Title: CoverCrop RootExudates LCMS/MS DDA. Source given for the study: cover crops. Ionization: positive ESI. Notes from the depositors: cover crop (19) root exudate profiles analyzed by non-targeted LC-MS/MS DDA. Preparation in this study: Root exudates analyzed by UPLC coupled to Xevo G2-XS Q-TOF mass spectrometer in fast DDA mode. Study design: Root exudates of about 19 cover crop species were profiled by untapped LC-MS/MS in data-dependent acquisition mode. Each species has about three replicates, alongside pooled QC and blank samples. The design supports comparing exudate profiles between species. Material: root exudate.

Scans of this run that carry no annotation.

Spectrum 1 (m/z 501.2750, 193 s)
86.0943 12, 87.1019 10, 129.1027 12, 133.0659 9, 138.0961 18, 143.1186 8, 147.1159 11, 156.0521 12, 156.0719 8, 157.1340 23, 175.0496 14, 185.1263 49, 215.1424 10, 218.0676 12, 227.1782 8, 242.1531 12, 246.1550 11, 251.0988 12, 255.0741 16, 256.1643 100, 258.1069 9, 263.0741 15, 269.0508 8, 274.1029 14, 275.1261 10, 321.1744 16, 341.1202 12, 341.2584 22, 356.2323 11, 358.2549 9, 374.1743 10, 402.2240 13, 427.2340 24, 441.2277 13, 466.2686 9, 484.2915 8

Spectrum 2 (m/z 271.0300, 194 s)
87.0434 21, 87.0499 4, 91.0528 4, 115.0530 3, 121.0283 18, 128.0636 3, 130.0665 4, 130.0979 6, 137.0208 5, 137.0309 5, 145.0261 4, 145.0329 4, 145.0648 4, 147.0454 5, 149.0226 44, 149.0291 15, 150.0311 4, 153.0191 26, 157.0679 6, 157.0789 5, 159.0429 6, 165.0152 3, 167.0569 4, 169.0643 15, 187.0788 10, 197.0536 7, 197.0634 9, 201.0548 12, 213.0592 9, 215.0709 100, 216.0733 7, 225.0548 4, 243.0716 7, 253.0540 12, 257.0979 6, 257.1075 7

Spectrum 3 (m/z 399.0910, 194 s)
86.0957 3, 104.1074 24, 125.0027 2, 162.0543 16, 163.0621 2, 177.0782 2, 184.0730 53, 203.0780 4, 217.1478 3, 231.0735 3, 231.0822 3, 245.0832 2, 246.1091 2, 253.0695 4, 257.0544 2, 265.0764 2, 266.0965 2, 268.1035 2, 270.0756 2, 271.0825 3, 282.0836 2, 285.0974 4, 286.0966 3, 286.1099 7, 296.0966 4, 309.1268 2, 323.0834 2, 325.1242 2, 327.1313 5, 339.0909 2, 341.1111 2, 353.1118 3, 355.1286 100, 356.1329 20, 381.1052 2, 382.1897 2

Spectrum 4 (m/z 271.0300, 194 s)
87.0437 20, 91.0557 10, 112.0749 15, 112.0859 8, 121.0290 36, 128.0635 8, 130.0396 9, 130.0868 14, 137.0248 29, 137.0455 12, 141.0738 9, 145.0280 8, 148.1005 12, 149.0203 35, 149.0292 32, 150.0244 8, 153.0187 59, 157.0626 8, 157.0758 29, 169.0663 19, 174.0657 9, 197.0541 11, 197.0647 27, 201.0505 13, 203.0860 8, 213.0582 12, 215.0695 100, 216.0698 12, 225.0571 9, 235.1467 8, 243.0699 17, 253.0460 25, 254.1135 8, 256.0981 13, 257.1038 57, 257.1197 9

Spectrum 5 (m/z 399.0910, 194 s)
60.0848 3, 70.0670 3, 86.0955 4, 104.1063 40, 104.1142 16, 107.0894 3, 111.0609 3, 125.0022 8, 162.0562 24, 184.0726 88, 203.0815 2, 217.1407 3, 231.0761 10, 231.0929 2, 245.0741 2, 245.0869 4, 246.1062 3, 252.1547 2, 253.0808 4, 268.0945 3, 271.0804 3, 281.0672 3, 286.1064 9, 286.1202 3, 296.0911 6, 298.1106 3, 327.1320 8, 339.0997 4, 340.1022 2, 340.1160 3, 341.1093 3, 353.1036 5, 353.1236 3, 355.1290 100, 356.1314 17, 382.2033 5

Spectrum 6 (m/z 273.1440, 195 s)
79.0533 12, 81.0407 14, 91.0525 13, 92.0565 12, 105.0672 17, 107.0619 14, 119.0852 27, 131.0813 14, 133.1018 17, 135.0957 14, 149.0932 12, 149.1019 18, 150.1253 28, 150.1317 17, 157.1001 12, 164.1470 30, 175.1127 13, 182.1503 40, 182.1588 42, 184.0813 19, 184.1320 24, 191.1550 33, 192.1386 23, 193.1292 16, 194.1194 25, 200.1640 14, 202.0592 33, 202.0692 14, 210.1515 81, 211.1392 30, 219.1501 100, 220.1351 28, 228.0423 41, 237.1602 43, 255.1696 56, 258.1068 13

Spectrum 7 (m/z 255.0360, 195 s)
79.0528 18, 91.0595 18, 98.0641 21, 109.0831 24, 115.0538 20, 130.0653 15, 134.0382 15, 137.0173 29, 141.0707 43, 152.0530 26, 153.0710 69, 157.0619 19, 157.0711 27, 158.0733 17, 159.0419 15, 171.0830 29, 181.0613 50, 181.0710 60, 185.0638 67, 187.0373 27, 187.0713 23, 191.1575 21, 193.1268 21, 195.1525 18, 199.0776 100, 209.0571 25, 209.0693 23, 210.0979 23, 210.1740 28, 226.0625 22, 227.0734 54, 228.0692 28, 238.0533 16, 238.0614 27, 238.1365 24, 241.0635 18

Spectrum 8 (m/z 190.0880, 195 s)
89.0390 17, 91.0586 41, 105.0353 16, 105.0745 51, 109.0793 22, 116.0494 26, 117.0310 26, 117.0537 34, 118.0435 17, 118.0669 21, 119.0477 16, 119.0604 31, 120.0770 28, 120.0833 21, 130.0714 18, 132.0580 18, 132.0811 16, 133.0260 23, 133.0348 17, 144.0448 22, 146.0666 29, 146.0951 62, 146.1033 37, 147.1033 93, 148.0481 22, 148.0588 17, 148.1120 95, 148.1246 20, 160.0741 51, 161.0771 22, 162.0911 100, 162.1388 43, 163.0730 18, 163.0953 16, 174.1082 18, 175.0989 49

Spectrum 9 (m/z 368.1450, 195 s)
88.0443 9, 113.0660 10, 121.0371 51, 123.0395 8, 123.0633 9, 132.0808 10, 135.0580 8, 146.0599 26, 149.0235 20, 156.0768 13, 159.0885 22, 165.0379 9, 168.1474 21, 184.0575 43, 184.0650 19, 188.0745 63, 200.0855 12, 201.0560 10, 204.1011 11, 208.1400 18, 228.1251 10, 233.1215 10, 251.1195 9, 251.1392 14, 253.1151 10, 256.0520 9, 279.1381 9, 281.0496 14, 297.1314 45, 297.1429 100, 298.1343 12, 298.1471 17, 325.1261 9, 337.0547 9, 351.1900 13, 351.2223 17

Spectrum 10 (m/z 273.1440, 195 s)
77.0383 17, 81.0708 17, 91.0581 14, 105.0728 23, 106.0692 14, 107.0658 15, 107.0806 19, 109.0994 12, 147.1177 29, 150.1301 19, 157.0997 14, 164.1440 25, 166.1210 28, 166.1342 20, 175.1159 26, 176.1077 19, 182.1556 60, 184.1364 18, 191.1522 26, 192.1342 16, 192.1446 32, 193.1172 15, 193.1277 26, 194.1122 13, 194.1222 43, 194.1337 16, 200.1646 18, 202.0658 22, 210.1499 100, 211.1442 23, 215.0832 16, 219.1475 80, 228.0431 29, 237.1587 26, 238.1667 12, 255.1726 39

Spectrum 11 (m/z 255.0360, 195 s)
68.0600 15, 81.0347 11, 83.0879 15, 85.0373 13, 91.0583 25, 110.0636 9, 128.1129 12, 130.0630 13, 131.0510 26, 131.0933 15, 132.0127 9, 137.0276 21, 139.0796 11, 140.0931 10, 142.0692 11, 152.0592 19, 152.1507 14, 153.0656 13, 153.0739 14, 154.0739 17, 157.0647 38, 157.0741 15, 159.0856 45, 167.0673 16, 173.0406 22, 181.0650 100, 184.0533 11, 188.0786 12, 199.0728 51, 210.1510 14, 214.0617 12, 227.0600 12, 227.0781 21, 227.0899 9, 237.1528 12, 238.0600 29

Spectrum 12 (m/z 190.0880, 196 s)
77.0359 25, 91.0565 43, 103.0573 19, 105.0703 26, 107.0665 16, 116.0538 14, 116.0620 25, 117.0336 16, 117.0602 14, 117.0675 14, 119.0488 16, 120.0831 34, 121.0842 13, 131.0476 12, 131.0765 14, 132.0565 25, 132.0829 13, 134.0945 14, 141.0547 18, 146.0711 16, 146.1017 74, 147.0644 14, 147.1018 47, 147.1110 42, 148.1123 100, 149.1174 50, 160.0755 33, 160.1311 18, 162.0882 36, 163.0867 17, 163.1019 32, 171.1158 16, 173.0252 14, 173.0374 20, 174.0944 14, 175.0983 18

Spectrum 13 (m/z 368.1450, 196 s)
110.0694 14, 112.0399 10, 121.0381 29, 124.0464 15, 127.0606 12, 130.0596 17, 133.0923 12, 139.9783 14, 140.0832 23, 146.0618 10, 147.0855 12, 149.1318 10, 159.0836 16, 165.0341 10, 184.0506 14, 184.0653 34, 187.1270 12, 188.0707 73, 191.0680 9, 193.1448 10, 207.1184 23, 208.1382 10, 209.0902 9, 213.1494 10, 224.0704 12, 240.0497 10, 240.0983 11, 251.1357 35, 261.1134 11, 273.1705 13, 279.1283 24, 281.1347 12, 291.1653 10, 297.1425 100, 298.1494 18, 350.1736 14

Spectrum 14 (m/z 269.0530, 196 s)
72.0461 2, 82.0279 2, 82.0343 5, 83.0880 2, 95.0617 2, 100.0416 12, 101.0468 2, 105.0330 5, 107.0475 2, 109.0658 4, 110.0258 2, 123.0822 2, 126.1245 3, 126.1317 3, 128.0346 100, 129.0414 5, 136.0420 2, 146.0432 6, 147.0461 23, 148.0461 2, 149.0978 1, 169.0851 9, 199.0766 2, 200.0690 2, 205.1351 3, 211.1214 2, 223.1475 1, 224.0710 2, 228.1266 4, 233.1561 2, 239.0707 3, 242.0976 1, 253.0504 36, 254.0490 6, 254.0598 6, 255.0679 7

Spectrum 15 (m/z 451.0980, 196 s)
86.0992 12, 115.0860 10, 120.0858 10, 123.0434 53, 123.0506 23, 177.1092 9, 203.0340 8, 217.0477 10, 233.0416 11, 233.0548 9, 245.0436 12, 259.0642 12, 271.0629 15, 283.0609 100, 284.0643 22, 295.0499 10, 295.0620 43, 296.0648 16, 301.0742 22, 307.0793 8, 309.0765 9, 313.0734 95, 331.0852 17, 337.0732 43, 349.0590 13, 349.0752 61, 350.0799 9, 355.0737 18, 355.0923 26, 361.0793 8, 367.0839 37, 379.0825 51, 380.0870 18, 391.1877 9, 407.2578 20, 435.2274 9

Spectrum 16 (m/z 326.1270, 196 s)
100.1156 33, 106.0695 11, 107.0571 17, 120.0807 10, 121.0271 54, 121.0350 19, 128.0519 13, 135.0782 9, 137.0260 10, 137.0538 9, 139.0362 16, 139.0501 14, 152.1167 15, 154.1196 10, 158.0680 11, 165.0172 33, 175.0820 21, 182.0514 20, 183.0219 13, 183.0309 13, 187.0769 11, 193.0630 12, 196.1427 11, 197.1372 10, 208.0296 100, 222.1379 12, 226.8790 10, 235.1543 10, 239.0689 12, 242.0617 13, 250.1395 12, 268.1317 16, 281.0675 11, 281.1359 13, 290.1672 10, 308.2264 12

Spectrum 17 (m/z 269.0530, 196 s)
55.0531 1, 77.0379 2, 82.0255 2, 82.0313 4, 91.0535 2, 100.0381 10, 103.0559 1, 105.0368 2, 107.0467 2, 109.0666 10, 110.0299 2, 123.0816 5, 126.1266 2, 128.0335 100, 129.0375 2, 135.0503 3, 135.0938 1, 136.0473 3, 136.0789 2, 146.0453 8, 146.0535 2, 147.0432 20, 147.0512 4, 148.0510 3, 153.0668 2, 157.0731 2, 169.0956 9, 195.0849 2, 211.0049 2, 223.1032 2, 228.1198 3, 228.1302 4, 233.1709 2, 253.0498 35, 254.0589 7, 255.0721 5

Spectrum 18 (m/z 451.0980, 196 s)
97.0662 10, 112.0476 10, 123.0417 22, 123.0513 26, 159.0566 11, 189.0743 13, 191.0342 9, 203.1269 11, 209.0519 9, 217.0496 12, 231.0641 8, 245.0445 9, 258.1135 8, 283.0576 58, 283.0756 17, 295.0528 27, 295.0660 30, 295.0919 12, 296.0686 11, 301.0699 20, 309.0796 13, 313.0702 100, 314.0801 16, 334.1902 11, 337.0737 46, 338.0807 19, 348.1850 8, 349.0737 26, 355.0637 9, 355.0760 12, 356.0844 12, 367.0784 12, 379.0832 32, 397.0927 25, 407.2645 13, 433.2744 10

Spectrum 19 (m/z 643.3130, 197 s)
171.1096 2, 171.1209 3, 209.0968 2, 229.1228 2, 245.1124 100, 246.1161 8, 255.0570 2, 260.1205 2, 273.1792 7, 277.1441 2, 286.1327 3, 286.1522 2, 300.1594 23, 302.1760 2, 310.2248 3, 312.1089 3, 324.1261 2, 344.1648 2, 344.1824 5, 353.2324 1, 371.2273 4, 371.2442 3, 376.0441 2, 378.1488 1, 383.1707 2, 392.1461 2, 393.2449 3, 396.7061 2, 399.2233 20, 400.2384 2, 413.3019 2, 437.0073 2, 447.2139 2, 482.2368 1, 625.2610 2, 643.3157 15

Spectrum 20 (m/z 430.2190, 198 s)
110.0724 15, 132.0821 21, 139.0592 15, 143.1209 14, 184.0811 28, 189.0936 14, 201.1294 15, 203.1382 37, 208.1370 23, 217.0811 15, 255.0636 35, 256.0705 18, 269.0974 20, 270.0836 23, 287.1312 16, 303.7009 15, 310.1044 21, 323.2288 14, 327.0567 15, 341.1038 36, 341.1153 85, 341.1478 15, 358.2507 23, 359.1712 21, 376.2648 100, 377.2514 21, 377.2783 29, 385.1045 75, 394.2171 19, 394.2744 62, 412.1895 19, 412.2350 71, 412.2491 32, 413.1277 15, 413.2392 34, 430.2199 29

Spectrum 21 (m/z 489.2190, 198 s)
86.0974 6, 107.0906 5, 120.0827 3, 121.0858 3, 133.0956 4, 136.0789 3, 156.0739 8, 164.0993 3, 185.1240 5, 201.1214 3, 201.1313 5, 203.0883 4, 217.0891 3, 219.1538 6, 229.1127 3, 245.1160 3, 245.1252 4, 249.1050 3, 261.1396 6, 261.1604 4, 263.1182 3, 265.0487 7, 309.1819 100, 310.1813 13, 327.1916 39, 328.1938 4, 331.1230 3, 336.2016 4, 383.0656 5, 383.1821 6, 419.2086 4, 428.1774 3, 453.2639 3, 472.2002 3, 473.2283 3, 489.2118 3

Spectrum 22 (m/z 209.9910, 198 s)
84.0826 3, 91.0555 6, 92.0449 3, 94.0602 5, 95.0578 8, 95.0645 9, 95.0891 3, 105.0697 4, 106.9997 3, 109.0145 3, 109.0775 8, 110.1001 4, 122.0615 3, 122.0959 3, 123.0944 5, 123.1094 3, 125.0713 4, 127.0475 4, 128.0645 3, 133.0824 4, 136.0205 15, 136.0283 15, 139.0934 3, 150.1244 5, 161.1143 4, 164.0177 100, 164.0746 3, 165.0172 7, 165.0687 6, 168.0816 3, 170.0168 3, 180.0833 3, 182.0829 3, 182.1641 4, 192.0066 7, 193.1382 3

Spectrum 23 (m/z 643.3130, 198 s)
121.0341 4, 127.0525 4, 141.0670 3, 142.1261 3, 229.1180 3, 242.1030 3, 245.1138 100, 246.1091 5, 246.1228 7, 262.1060 4, 273.1733 4, 300.1534 15, 300.1652 4, 301.1619 5, 343.0065 3, 344.1842 8, 371.2288 7, 382.1042 3, 399.2227 15, 400.2166 3, 412.1861 4, 436.2534 4, 472.2434 4, 475.1912 4, 484.0938 3, 507.1414 3, 524.1945 3, 527.2523 3, 569.2704 4, 581.3306 3, 590.7862 3, 600.3566 5, 612.7524 5, 626.2327 3, 640.3395 4, 643.3209 15

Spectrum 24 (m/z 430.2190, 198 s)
114.0602 13, 125.0947 12, 132.0484 14, 133.0572 12, 141.0717 15, 147.0739 12, 163.9846 11, 188.0704 15, 197.0692 19, 213.1594 13, 214.1312 12, 245.0890 26, 256.0529 12, 256.0642 17, 264.1525 13, 266.1297 15, 272.0959 12, 278.0961 20, 287.1735 15, 323.2109 12, 331.0983 19, 334.2522 17, 341.1006 17, 341.1172 40, 342.1581 16, 368.1549 13, 376.2600 100, 377.2586 33, 394.2731 88, 395.2183 35, 412.2302 47, 412.2442 35, 412.2621 12, 413.0907 13, 413.2215 28, 413.2470 17

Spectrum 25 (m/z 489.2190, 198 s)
86.1012 8, 108.0504 3, 128.0737 3, 130.0872 3, 141.0686 3, 145.0618 4, 146.0627 3, 147.0435 4, 153.1367 3, 181.0817 4, 183.1160 4, 183.1587 3, 185.0334 3, 199.0875 4, 201.1254 3, 203.1443 4, 215.1420 4, 217.1319 4, 229.1156 5, 240.0862 4, 245.1105 4, 255.0608 3, 263.1743 3, 294.0516 3, 309.1811 100, 310.1829 14, 310.2033 7, 327.1909 49, 328.1921 13, 328.2039 6, 373.1483 3, 412.1794 3, 427.1867 3, 458.2451 3, 471.3163 4, 472.1100 5

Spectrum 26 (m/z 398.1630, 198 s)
60.0862 17, 86.0959 15, 87.1069 23, 89.0676 29, 104.1058 44, 104.1134 44, 116.0699 15, 139.0909 19, 141.0868 10, 145.0219 10, 147.0965 23, 161.1191 13, 163.0765 12, 165.0955 11, 179.1005 11, 184.0740 100, 197.1278 12, 203.1438 11, 204.1101 15, 214.1243 11, 215.1405 11, 220.0348 11, 223.1099 11, 237.1538 13, 240.1744 11, 249.0516 15, 258.1585 12, 263.1122 13, 270.0948 11, 293.1606 11, 309.1751 20, 320.1460 12, 357.0096 15, 357.0184 28, 371.0251 12, 380.1897 10

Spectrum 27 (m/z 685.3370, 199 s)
143.1237 23, 149.0751 24, 188.0682 25, 200.1483 47, 211.1497 35, 245.1145 30, 265.1331 35, 271.0691 29, 285.1559 37, 308.1045 30, 325.1869 22, 339.2001 29, 354.2193 28, 357.1908 21, 359.1589 24, 415.1739 26, 415.2214 100, 437.7249 21, 439.2368 27, 453.2870 51, 481.2606 22, 481.2848 24, 520.2911 40, 530.2639 32, 539.3292 30, 567.3228 43, 571.1912 22, 571.3375 23, 582.2408 28, 586.7743 30, 645.8441 32, 666.8074 21, 668.3521 25, 668.3809 59, 670.2936 30, 685.3341 51

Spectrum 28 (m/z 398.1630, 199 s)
86.0983 22, 101.0705 14, 104.1058 31, 109.0737 10, 110.0563 9, 112.0750 10, 128.0738 12, 147.0437 12, 155.0806 10, 161.0469 8, 167.0793 15, 169.1406 15, 184.0727 100, 184.0867 20, 186.0323 9, 187.0660 9, 197.1295 14, 239.0808 9, 249.0463 18, 260.9826 8, 281.0730 11, 293.0468 10, 294.2424 12, 306.1596 9, 307.1721 9, 310.1984 8, 311.0130 11, 319.1166 12, 339.1345 16, 353.0737 11, 357.0173 24, 357.0282 12, 358.0378 9, 380.1963 9, 380.2470 10, 381.2047 10

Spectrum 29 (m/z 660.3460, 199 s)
209.9959 6, 225.1245 5, 255.0724 9, 263.1047 8, 315.1852 6, 324.1714 8, 334.1353 15, 351.2010 9, 357.1754 9, 357.2517 6, 372.1559 5, 383.1960 8, 383.7151 7, 401.2053 10, 407.2260 29, 407.2424 30, 407.2541 7, 408.2280 5, 410.2036 7, 410.2353 6, 420.1099 5, 429.2177 5, 449.2668 5, 451.0399 5, 482.6899 8, 497.2775 5, 498.2668 6, 504.2830 100, 505.2770 9, 505.2950 16, 568.1772 6, 589.2941 6, 591.7993 5, 611.2827 5, 617.2061 5, 625.2419 5

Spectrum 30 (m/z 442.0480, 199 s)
104.0326 6, 125.0060 6, 130.0615 11, 130.0681 23, 136.0807 6, 149.0311 7, 155.0711 6, 157.0774 7, 159.0948 6, 162.0414 10, 163.1193 6, 174.0389 100, 175.0402 13, 184.0780 9, 196.0302 6, 200.1178 5, 217.0468 14, 223.1510 5, 245.0917 5, 259.0524 9, 268.1775 7, 271.0803 7, 276.1794 7, 277.0697 6, 293.1772 5, 306.1492 8, 314.1734 7, 339.1548 4, 352.0851 5, 352.0970 10, 359.1805 5, 381.1577 6, 383.1997 5, 400.1240 5, 408.2996 6, 424.2038 6

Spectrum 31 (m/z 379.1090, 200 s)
86.0976 19, 98.0970 26, 120.0772 40, 120.0871 22, 122.0959 21, 129.0685 19, 130.0546 22, 133.1098 21, 138.0547 17, 146.0668 26, 155.0873 17, 159.0974 21, 180.0732 20, 204.0601 23, 204.0733 37, 206.0795 18, 207.1491 20, 210.1555 17, 227.1155 18, 230.1412 28, 233.0709 58, 245.1534 18, 250.0681 16, 250.0828 24, 255.0468 24, 263.0500 21, 266.1848 100, 267.1323 16, 274.0996 17, 288.1664 24, 289.0246 30, 306.1632 22, 344.2224 16, 361.2709 19, 362.1951 39, 362.2870 39

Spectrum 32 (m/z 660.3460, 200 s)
195.1097 5, 213.1326 7, 242.1521 6, 259.1070 6, 284.1206 8, 297.1594 5, 310.1821 29, 310.2006 7, 311.1473 5, 311.1924 8, 340.1462 14, 351.2038 10, 358.1709 5, 379.1708 7, 383.1891 5, 385.2426 10, 387.2099 6, 390.1171 6, 396.1894 5, 397.1570 7, 400.2172 6, 401.1856 5, 407.2252 40, 407.2438 40, 408.2376 18, 430.1893 6, 458.1856 9, 470.2788 6, 479.1778 7, 504.2843 100, 505.2818 7, 514.3033 5, 530.5414 5, 538.6339 6, 545.1285 6, 617.2197 5

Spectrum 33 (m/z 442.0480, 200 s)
58.0672 14, 100.1129 18, 112.0851 17, 121.0949 13, 131.0719 17, 138.0549 21, 158.0897 11, 162.0406 46, 166.0931 10, 169.1372 13, 173.1264 10, 174.0362 100, 174.0460 21, 175.0367 14, 175.0503 16, 187.0634 30, 202.0509 11, 206.0912 11, 207.0600 10, 222.1156 11, 228.1396 14, 245.0923 10, 250.1382 12, 252.1358 11, 259.0553 23, 259.0851 11, 283.1740 11, 323.0982 13, 329.1604 11, 361.1556 13, 365.1436 15, 370.1185 11, 382.1919 11, 383.1363 12, 395.1965 11, 424.2566 38

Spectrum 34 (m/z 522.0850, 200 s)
86.0985 3, 110.0687 3, 136.0834 4, 155.0517 5, 156.0809 3, 163.0642 5, 164.0741 5, 187.0814 5, 235.1283 6, 236.1322 3, 237.1274 3, 241.0441 4, 245.1005 3, 268.0545 3, 272.0008 6, 273.0221 8, 275.0906 4, 287.0711 4, 314.0466 4, 316.0595 5, 316.0924 3, 317.0717 4, 327.0751 3, 327.1478 3, 339.2655 3, 360.0557 100, 361.0555 17, 361.0672 13, 391.1997 4, 394.2843 4, 414.7236 3, 432.1888 6, 464.2372 4, 504.2014 3, 504.2497 4, 519.0040 4

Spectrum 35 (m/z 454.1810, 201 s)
91.0576 5, 92.0625 4, 98.1045 4, 102.0639 4, 104.1084 6, 128.0647 4, 130.0734 5, 131.0457 3, 142.0879 100, 143.0995 9, 156.1115 4, 157.0817 4, 164.0428 4, 178.0599 3, 199.1116 6, 202.1106 10, 208.1032 4, 210.1290 3, 227.0943 5, 227.1031 8, 227.1210 4, 240.1035 5, 254.2137 4, 271.0800 5, 280.1072 6, 282.0658 6, 285.0760 5, 304.1459 7, 314.2324 4, 323.2189 5, 346.1436 9, 350.1796 5, 408.1635 4, 408.2180 5, 412.2520 5, 436.2032 7

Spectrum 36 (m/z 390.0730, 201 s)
107.0452 2, 107.0534 2, 112.0792 2, 117.0743 2, 123.0489 3, 126.0606 2, 129.0795 2, 130.0872 2, 135.0474 2, 145.1055 3, 147.0450 35, 148.0498 2, 156.0774 2, 177.0783 2, 179.0154 5, 192.0305 2, 214.1490 2, 236.1362 2, 253.0596 3, 254.0601 4, 266.0615 2, 269.0815 100, 270.0759 5, 270.0868 7, 270.0997 3, 279.1444 4, 287.1049 2, 287.1197 2, 291.1508 2, 297.1035 2, 298.1853 2, 314.2105 2, 345.1588 2, 352.1981 2, 372.1994 2, 373.1482 4

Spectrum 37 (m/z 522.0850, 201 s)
99.0174 10, 120.0850 10, 165.1029 12, 213.1586 11, 245.0849 13, 249.1359 12, 251.0210 24, 251.1428 12, 258.0973 14, 267.0471 14, 272.0991 11, 279.0960 14, 279.1255 11, 282.0775 10, 283.0835 12, 303.1111 10, 314.0639 14, 315.0728 14, 343.1447 18, 348.1549 10, 360.0266 13, 360.0508 100, 360.0628 45, 361.0482 21, 381.1812 10, 389.1529 11, 413.0556 16, 417.1979 13, 422.1278 12, 423.1441 13, 444.2177 12, 460.2209 10, 463.1275 13, 478.0088 10, 504.2046 11, 504.2561 11

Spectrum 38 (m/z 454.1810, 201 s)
83.0656 7, 86.0993 5, 107.0510 4, 112.0808 5, 129.0676 3, 136.0701 3, 142.0880 100, 143.0803 3, 143.0931 7, 156.0836 5, 166.0649 3, 198.0912 5, 199.1452 3, 202.1078 9, 202.1188 4, 232.1289 3, 232.1379 4, 235.0729 4, 243.1119 3, 252.1376 3, 256.9674 3, 273.0987 3, 285.0740 4, 328.1494 6, 348.0809 3, 375.1366 3, 376.0856 4, 383.2024 3, 394.1804 11, 394.2137 4, 407.2075 4, 409.2452 3, 410.2694 3, 431.1577 3, 436.1586 7, 436.2772 4

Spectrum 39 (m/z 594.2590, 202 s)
104.1111 14, 116.0765 10, 120.0789 6, 182.0797 8, 205.0858 7, 213.0881 9, 213.1596 13, 217.1149 6, 233.2935 6, 240.1086 12, 243.1386 6, 254.0712 13, 259.0956 6, 261.1569 13, 261.1666 12, 266.1323 9, 271.0574 100, 271.0728 41, 272.0577 7, 275.9998 7, 286.0273 7, 306.1720 7, 316.1227 8, 330.1948 7, 363.2492 16, 381.1323 6, 419.2763 6, 431.0800 7, 432.1051 10, 432.2257 10, 437.2371 7, 504.0026 6, 507.3756 6, 509.6616 6, 577.2513 6, 577.2726 7

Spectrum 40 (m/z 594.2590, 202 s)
87.1038 2, 116.0690 3, 137.0782 4, 149.0714 2, 159.1154 3, 185.1280 2, 185.1671 13, 186.1744 3, 191.1020 4, 192.1457 5, 219.0366 4, 233.1635 5, 234.1738 4, 245.1388 4, 250.1361 2, 261.1617 5, 271.0625 100, 301.6837 3, 304.1671 3, 365.1987 4, 366.1206 3, 383.1390 2, 413.7336 3, 432.0941 4, 444.2199 3, 492.1242 4, 502.2967 2, 520.2733 6, 532.1689 4, 532.2567 3, 545.3236 3, 577.2963 3, 578.2018 3, 578.2274 5, 591.2642 2, 594.2584 10
